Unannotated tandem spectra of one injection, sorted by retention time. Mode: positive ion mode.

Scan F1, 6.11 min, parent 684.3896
m/z & intensité \\
270.186 & 999 \\
271.189 & 283 \\
268.171 & 211 \\
269.171 & 68 \\
438.189 & 39 \\
272.193 & 31 \\

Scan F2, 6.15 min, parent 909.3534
m/z & intensité \\
437.193 & 999 \\
438.194 & 453 \\
439.195 & 299 \\
495.149 & 195 \\
499.158 & 169 \\
491.134 & 156 \\
497.149 & 106 \\
184.070 & 104 \\
492.129 & 101 \\
490.137 & 100 \\

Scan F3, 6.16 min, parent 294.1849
m/z & intensité \\
184.077 & 999 \\
185.081 & 401 \\
159.068 & 298 \\
168.078 & 229 \\
121.066 & 101 \\
130.909 & 100 \\
198.087 & 91 \\
169.081 & 88 \\
238.108 & 82 \\
194.965 & 80 \\

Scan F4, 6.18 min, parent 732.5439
m/z & intensité \\
437.191 & 999 \\
184.072 & 306 \\
316.286 & 185 \\
117.092 & 171 \\
291.214 & 171 \\
317.287 & 165 \\
438.196 & 135 \\
135.000 & 132 \\
244.161 & 124 \\
398.850 & 124 \\

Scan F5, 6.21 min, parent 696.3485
m/z & intensité \\
437.194 & 999 \\
438.196 & 424 \\
284.200 & 409 \\
286.178 & 298 \\
438.263 & 198 \\
439.202 & 142 \\
285.203 & 132 \\
281.098 & 118 \\
281.158 & 110 \\
285.239 & 110 \\

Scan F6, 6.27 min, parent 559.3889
m/z & intensité \\
288.197 & 999 \\
272.201 & 922 \\
270.186 & 690 \\
289.200 & 229 \\
273.205 & 223 \\
271.190 & 130 \\
290.203 & 32 \\
274.204 & 21 \\

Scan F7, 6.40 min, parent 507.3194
m/z & intensité \\
227.083 & 999 \\
184.076 & 158 \\
48.995 & 154 \\
183.093 & 152 \\
228.083 & 136 \\
229.090 & 136 \\
379.027 & 136 \\
407.363 & 136 \\
172.142 & 134 \\
294.280 & 128 \\

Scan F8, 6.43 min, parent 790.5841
m/z & intensité \\
184.074 & 999 \\
117.091 & 379 \\
605.550 & 343 \\
606.550 & 314 \\
185.075 & 214 \\
186.080 & 203 \\
175.135 & 187 \\
265.250 & 176 \\
677.436 & 161 \\
604.533 & 158 \\

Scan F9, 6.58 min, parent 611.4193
m/z & intensité \\
298.218 & 999 \\
314.213 & 787 \\
315.216 & 236 \\
316.320 & 221 \\
296.197 & 201 \\
299.220 & 151 \\
300.221 & 64 \\
297.201 & 57 \\
123.045 & 43 \\
112.931 & 42 \\

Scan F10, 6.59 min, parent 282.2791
m/z & intensité \\
184.077 & 999 \\
198.089 & 805 \\
172.075 & 646 \\
159.068 & 383 \\
199.095 & 263 \\
186.089 & 259 \\
168.079 & 255 \\
185.082 & 246 \\
175.062 & 198 \\
180.082 & 192 \\

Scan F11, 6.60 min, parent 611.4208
m/z & intensité \\
298.217 & 999 \\
314.213 & 992 \\
299.219 & 225 \\
315.215 & 188 \\
296.200 & 139 \\
316.322 & 90 \\
440.187 & 74 \\
300.222 & 50 \\
498.264 & 48 \\
299.094 & 47 \\

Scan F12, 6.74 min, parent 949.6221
m/z & intensité \\
496.340 & 999 \\
497.340 & 209 \\
104.106 & 151 \\
476.262 & 115 \\
518.325 & 99 \\
497.430 & 78 \\
499.259 & 75 \\
502.372 & 73 \\
478.332 & 69 \\
258.109 & 58 \\

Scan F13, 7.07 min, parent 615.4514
m/z & intensité \\
316.228 & 999 \\
300.233 & 809 \\
298.216 & 708 \\
301.235 & 371 \\
299.220 & 292 \\
557.161 & 185 \\
320.196 & 145 \\
317.230 & 135 \\
318.232 & 134 \\
558.162 & 130 \\

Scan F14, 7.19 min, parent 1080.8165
m/z & intensité \\
782.567 & 999 \\
783.563 & 510 \\
781.545 & 218 \\
348.948 & 182 \\
780.547 & 182 \\
233.025 & 168 \\
322.239 & 155 \\
155.010 & 150 \\
443.162 & 150 \\
379.220 & 148 \\

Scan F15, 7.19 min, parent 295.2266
m/z & intensité \\
184.076 & 999 \\
185.083 & 281 \\
186.093 & 179 \\
168.084 & 173 \\
172.080 & 165 \\
159.067 & 160 \\
124.102 & 123 \\
130.069 & 123 \\
185.109 & 117 \\
111.118 & 113 \\

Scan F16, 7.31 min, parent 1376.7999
m/z & intensité \\
699.392 & 999 \\
700.398 & 482 \\
385.297 & 183 \\
189.148 & 139 \\
386.303 & 132 \\
111.042 & 81 \\
701.398 & 81 \\
199.163 & 79 \\
137.129 & 72 \\
295.138 & 65 \\

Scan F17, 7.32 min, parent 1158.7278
m/z & intensité \\
482.325 & 999 \\
483.330 & 299 \\
464.314 & 167 \\
341.303 & 119 \\
342.312 & 69 \\
484.327 & 64 \\
482.394 & 58 \\
421.287 & 47 \\
482.425 & 41 \\
242.277 & 39 \\

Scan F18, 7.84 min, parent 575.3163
m/z & intensité \\
379.170 & 999 \\
233.110 & 143 \\
380.170 & 122 \\
215.101 & 98 \\
297.690 & 97 \\
212.094 & 95 \\
348.294 & 95 \\
349.817 & 93 \\
134.090 & 89 \\
270.207 & 86 \\

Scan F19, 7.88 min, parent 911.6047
m/z & intensité \\
553.335 & 999 \\
554.340 & 436 \\
407.284 & 107 \\
385.289 & 99 \\
553.411 & 85 \\
555.339 & 84 \\
153.132 & 62 \\
172.138 & 62 \\
283.018 & 61 \\
437.190 & 61 \\

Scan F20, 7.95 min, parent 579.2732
m/z & intensité \\
579.274 & 999 \\
119.084 & 273 \\
357.202 & 150 \\
264.290 & 135 \\
395.348 & 123 \\
385.256 & 118 \\
192.002 & 116 \\
576.323 & 116 \\
237.216 & 112 \\
279.241 & 112 \\

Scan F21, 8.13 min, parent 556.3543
m/z & intensité \\
409.293 & 999 \\
556.352 & 899 \\
357.189 & 787 \\
211.130 & 694 \\
187.058 & 321 \\
358.195 & 273 \\
212.132 & 268 \\
239.163 & 249 \\
385.217 & 249 \\
169.046 & 225 \\

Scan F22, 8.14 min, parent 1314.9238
m/z & intensité \\
782.564 & 999 \\
783.570 & 532 \\
780.545 & 259 \\
781.549 & 188 \\
784.576 & 173 \\
785.566 & 71 \\
787.613 & 67 \\
786.599 & 59 \\
781.627 & 46 \\
389.293 & 42 \\

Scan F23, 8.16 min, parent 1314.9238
m/z & intensité \\
782.565 & 999 \\
783.565 & 453 \\
780.550 & 299 \\
784.573 & 180 \\
781.605 & 178 \\
781.557 & 125 \\
786.603 & 107 \\
787.609 & 81 \\
735.575 & 78 \\
555.333 & 77 \\

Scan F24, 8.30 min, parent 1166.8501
m/z & intensité \\
782.565 & 999 \\
783.570 & 991 \\
780.557 & 466 \\
757.610 & 210 \\
781.602 & 149 \\
784.569 & 135 \\
729.437 & 129 \\
844.605 & 127 \\
528.304 & 125 \\
502.501 & 115 \\

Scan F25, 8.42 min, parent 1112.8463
m/z & intensité \\
782.566 & 999 \\
783.568 & 500 \\
784.569 & 310 \\
780.548 & 155 \\
756.544 & 109 \\
724.497 & 98 \\
97.102 & 90 \\
781.555 & 88 \\
760.576 & 87 \\
86.091 & 82 \\

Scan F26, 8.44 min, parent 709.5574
m/z & intensité \\
353.266 & 999 \\
379.283 & 677 \\
380.286 & 234 \\
355.271 & 155 \\
354.269 & 137 \\
184.072 & 127 \\
181.161 & 105 \\
378.298 & 100 \\
211.097 & 82 \\
333.235 & 78 \\

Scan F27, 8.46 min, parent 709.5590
m/z & intensité \\
353.265 & 999 \\
379.285 & 473 \\
184.072 & 255 \\
354.271 & 199 \\
380.285 & 172 \\
350.212 & 119 \\
238.151 & 101 \\
213.103 & 99 \\
124.998 & 93 \\
149.858 & 81 \\

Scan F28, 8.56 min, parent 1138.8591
m/z & intensité \\
782.566 & 999 \\
783.569 & 579 \\
784.573 & 227 \\
780.551 & 187 \\
785.580 & 176 \\
756.553 & 120 \\
723.491 & 119 \\
721.619 & 95 \\
184.071 & 91 \\
724.503 & 83 \\

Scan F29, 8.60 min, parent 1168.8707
m/z & intensité \\
782.566 & 999 \\
783.569 & 511 \\
780.551 & 257 \\
784.577 & 194 \\
781.554 & 98 \\
808.575 & 76 \\
810.608 & 73 \\
783.647 & 56 \\
722.486 & 55 \\
809.578 & 54 \\

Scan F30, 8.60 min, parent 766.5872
m/z & intensité \\
409.292 & 999 \\
184.073 & 778 \\
410.298 & 285 \\
185.075 & 206 \\
627.533 & 174 \\
186.077 & 95 \\
629.545 & 82 \\
341.302 & 78 \\
762.593 & 77 \\
628.540 & 67 \\

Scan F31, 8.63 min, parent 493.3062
m/z & intensité \\
213.066 & 999 \\
214.069 & 137 \\
156.014 & 121 \\
218.044 & 117 \\
251.045 & 100 \\
202.861 & 98 \\
184.072 & 97 \\
168.061 & 95 \\
161.138 & 92 \\
140.071 & 91 \\

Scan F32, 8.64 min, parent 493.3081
m/z & intensité \\
213.066 & 999 \\
214.068 & 147 \\
491.408 & 127 \\
102.091 & 106 \\
206.110 & 95 \\
133.109 & 94 \\
147.083 & 91 \\
214.032 & 84 \\
113.861 & 82 \\
311.307 & 80 \\

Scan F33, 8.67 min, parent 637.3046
m/z & intensité \\
581.242 & 999 \\
393.086 & 540 \\
525.184 & 408 \\
582.246 & 297 \\
526.179 & 296 \\
337.024 & 272 \\
469.117 & 237 \\
637.306 & 233 \\
338.030 & 123 \\
583.254 & 112 \\

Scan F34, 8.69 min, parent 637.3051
m/z & intensité \\
581.240 & 999 \\
393.087 & 596 \\
637.298 & 516 \\
525.179 & 331 \\
582.242 & 301 \\
239.062 & 251 \\
583.247 & 246 \\
469.121 & 214 \\
351.181 & 184 \\
386.376 & 182 \\

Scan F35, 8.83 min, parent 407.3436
m/z & intensité \\
407.343 & 999 \\
184.073 & 128 \\
264.269 & 83 \\
182.083 & 62 \\
121.091 & 62 \\
334.166 & 54 \\
98.980 & 52 \\
167.087 & 51 \\
171.152 & 51 \\
209.105 & 50 \\

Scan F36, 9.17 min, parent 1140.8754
m/z & intensité \\
782.567 & 999 \\
783.564 & 493 \\
784.576 & 185 \\
577.513 & 157 \\
780.557 & 130 \\
723.492 & 120 \\
720.563 & 117 \\
810.593 & 97 \\
747.587 & 94 \\
260.161 & 91 \\

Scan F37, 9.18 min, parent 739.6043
m/z & intensité \\
381.299 & 999 \\
184.073 & 590 \\
382.302 & 337 \\
185.076 & 88 \\
603.537 & 87 \\
383.309 & 86 \\
559.462 & 68 \\
385.236 & 66 \\
682.478 & 63 \\
164.007 & 51 \\

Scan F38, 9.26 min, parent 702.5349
m/z & intensité \\
184.073 & 999 \\
339.293 & 527 \\
561.483 & 439 \\
364.260 & 301 \\
562.488 & 274 \\
266.287 & 230 \\
313.267 & 209 \\
563.510 & 178 \\
337.273 & 155 \\
563.480 & 153 \\

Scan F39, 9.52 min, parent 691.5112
m/z & intensité \\
691.514 & 999 \\
184.073 & 884 \\
689.494 & 228 \\
339.282 & 193 \\
353.231 & 191 \\
294.198 & 139 \\
236.167 & 133 \\
177.093 & 130 \\
157.103 & 126 \\
166.126 & 126 \\

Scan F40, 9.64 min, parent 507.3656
m/z & intensité \\
507.365 & 999 \\
195.101 & 371 \\
313.284 & 272 \\
505.322 & 203 \\
313.261 & 161 \\
230.146 & 156 \\
192.181 & 154 \\
301.192 & 151 \\
335.188 & 151 \\
451.377 & 151 \\

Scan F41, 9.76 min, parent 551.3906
m/z & intensité \\
551.389 & 999 \\
381.261 & 441 \\
363.255 & 208 \\
278.283 & 87 \\
264.269 & 85 \\
411.382 & 85 \\
267.248 & 83 \\
534.500 & 81 \\
265.260 & 75 \\
536.508 & 74 \\

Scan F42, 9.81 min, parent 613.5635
m/z & intensité \\
613.565 & 999 \\
104.105 & 225 \\
336.326 & 174 \\
425.391 & 170 \\
177.118 & 168 \\
99.114 & 143 \\
282.145 & 139 \\
611.428 & 134 \\
95.087 & 132 \\
157.116 & 132 \\

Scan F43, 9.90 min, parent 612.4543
m/z & intensité \\
87.046 & 999 \\
276.160 & 999 \\
425.394 & 878 \\
597.457 & 848 \\
609.345 & 827 \\
612.448 & 827 \\
172.936 & 767 \\
277.163 & 747 \\
153.002 & 726 \\
252.987 & 726 \\

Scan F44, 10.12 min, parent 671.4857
m/z & intensité \\
671.486 & 999 \\
264.267 & 158 \\
87.042 & 127 \\
669.477 & 116 \\
669.637 & 104 \\
339.286 & 98 \\
177.094 & 94 \\
289.191 & 89 \\
669.678 & 83 \\
335.221 & 80 \\

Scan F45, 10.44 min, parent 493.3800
m/z & intensité \\
405.326 & 999 \\
433.322 & 610 \\
406.329 & 470 \\
434.326 & 272 \\
451.332 & 220 \\
309.100 & 143 \\
452.339 & 138 \\
195.091 & 130 \\
365.175 & 116 \\
491.357 & 101 \\

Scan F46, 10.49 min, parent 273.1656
m/z & intensité \\
175.064 & 999 \\
186.053 & 481 \\
188.072 & 257 \\
200.073 & 219 \\
202.086 & 214 \\
148.087 & 190 \\
130.063 & 185 \\
230.139 & 172 \\
159.064 & 140 \\
102.089 & 138 \\

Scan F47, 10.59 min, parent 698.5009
m/z & intensité \\
119.084 & 999 \\
260.164 & 237 \\
184.070 & 182 \\
175.131 & 160 \\
132.877 & 150 \\
227.125 & 149 \\
695.640 & 143 \\
653.447 & 135 \\
311.297 & 133 \\
157.122 & 131 \\

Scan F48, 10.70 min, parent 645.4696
m/z & intensité \\
645.474 & 999 \\
313.272 & 214 \\
314.285 & 153 \\
109.099 & 122 \\
133.090 & 118 \\
353.267 & 118 \\
576.498 & 116 \\
335.249 & 114 \\
508.423 & 114 \\
177.122 & 113 \\

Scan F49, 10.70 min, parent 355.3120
m/z & intensité \\
355.310 & 999 \\
171.093 & 260 \\
269.254 & 227 \\
124.998 & 184 \\
303.040 & 163 \\
230.137 & 153 \\
296.347 & 153 \\
125.109 & 148 \\
143.070 & 143 \\
159.093 & 140 \\

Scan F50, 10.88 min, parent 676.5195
m/z & intensité \\
676.519 & 999 \\
673.497 & 647 \\
551.330 & 530 \\
264.275 & 428 \\
674.502 & 401 \\
335.223 & 386 \\
149.066 & 348 \\
563.415 & 329 \\
673.668 & 322 \\
337.276 & 257 \\

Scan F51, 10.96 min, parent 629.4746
m/z & intensité \\
629.472 & 999 \\
335.263 & 233 \\
319.226 & 198 \\
351.296 & 198 \\
89.058 & 169 \\
613.509 & 162 \\
220.216 & 157 \\
317.206 & 157 \\
109.099 & 155 \\
121.099 & 144 \\

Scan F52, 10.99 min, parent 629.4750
m/z & intensité \\
629.475 & 999 \\
260.162 & 208 \\
627.589 & 202 \\
102.079 & 150 \\
319.226 & 150 \\
95.081 & 144 \\
614.539 & 144 \\
567.546 & 137 \\
335.297 & 125 \\
121.097 & 122 \\

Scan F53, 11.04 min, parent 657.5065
m/z & intensité \\
655.490 & 999 \\
657.513 & 603 \\
588.530 & 331 \\
374.228 & 214 \\
287.184 & 168 \\
319.225 & 166 \\
117.088 & 159 \\
136.072 & 155 \\
288.188 & 144 \\
105.069 & 137 \\

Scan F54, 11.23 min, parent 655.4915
m/z & intensité \\
655.488 & 999 \\
135.118 & 80 \\
149.130 & 77 \\
599.496 & 75 \\
340.304 & 72 \\
485.195 & 71 \\
255.233 & 70 \\
223.092 & 66 \\
267.171 & 65 \\
301.226 & 64 \\

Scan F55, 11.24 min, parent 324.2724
m/z & intensité \\
324.271 & 999 \\
99.012 & 200 \\
112.022 & 125 \\
98.003 & 89 \\
182.107 & 81 \\
126.040 & 76 \\
172.072 & 75 \\
196.120 & 75 \\
100.013 & 70 \\
100.029 & 62 \\

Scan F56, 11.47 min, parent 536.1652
m/z & intensité \\
299.062 & 999 \\
281.050 & 873 \\
300.065 & 649 \\
262.254 & 620 \\
415.037 & 427 \\
282.052 & 415 \\
282.282 & 368 \\
299.305 & 365 \\
416.038 & 310 \\
359.032 & 306 \\

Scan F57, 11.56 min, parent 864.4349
m/z & intensité \\
864.439 & 999 \\
429.251 & 494 \\
428.253 & 271 \\
119.085 & 196 \\
184.072 & 185 \\
99.081 & 170 \\
108.086 & 157 \\
121.091 & 148 \\
120.089 & 146 \\
281.138 & 146 \\

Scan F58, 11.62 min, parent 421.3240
m/z & intensité \\
421.323 & 999 \\
220.104 & 186 \\
378.216 & 186 \\
361.174 & 176 \\
263.151 & 156 \\
386.315 & 148 \\
252.172 & 146 \\
186.995 & 143 \\
344.153 & 143 \\
183.085 & 141 \\

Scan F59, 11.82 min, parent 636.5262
m/z & intensité \\
633.504 & 999 \\
634.509 & 589 \\
617.521 & 201 \\
633.615 & 157 \\
279.233 & 125 \\
377.275 & 125 \\
151.112 & 122 \\
632.500 & 122 \\
340.295 & 114 \\
234.235 & 107 \\

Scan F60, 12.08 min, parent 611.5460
m/z & intensité \\
611.549 & 999 \\
609.343 & 204 \\
117.089 & 130 \\
87.042 & 113 \\
106.967 & 108 \\
311.314 & 106 \\
291.192 & 99 \\
156.180 & 94 \\
283.319 & 93 \\
415.038 & 93 \\

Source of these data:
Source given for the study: Homo sapiens
Acquired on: maXis
Study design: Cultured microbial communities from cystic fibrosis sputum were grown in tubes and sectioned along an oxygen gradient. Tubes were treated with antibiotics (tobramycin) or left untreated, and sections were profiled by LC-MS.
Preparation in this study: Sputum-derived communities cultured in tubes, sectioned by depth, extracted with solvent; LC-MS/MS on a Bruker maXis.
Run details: material: sputum culture section
Dataset: 3D WinCF Tubes
Tags: cystic fibrosis
Accession: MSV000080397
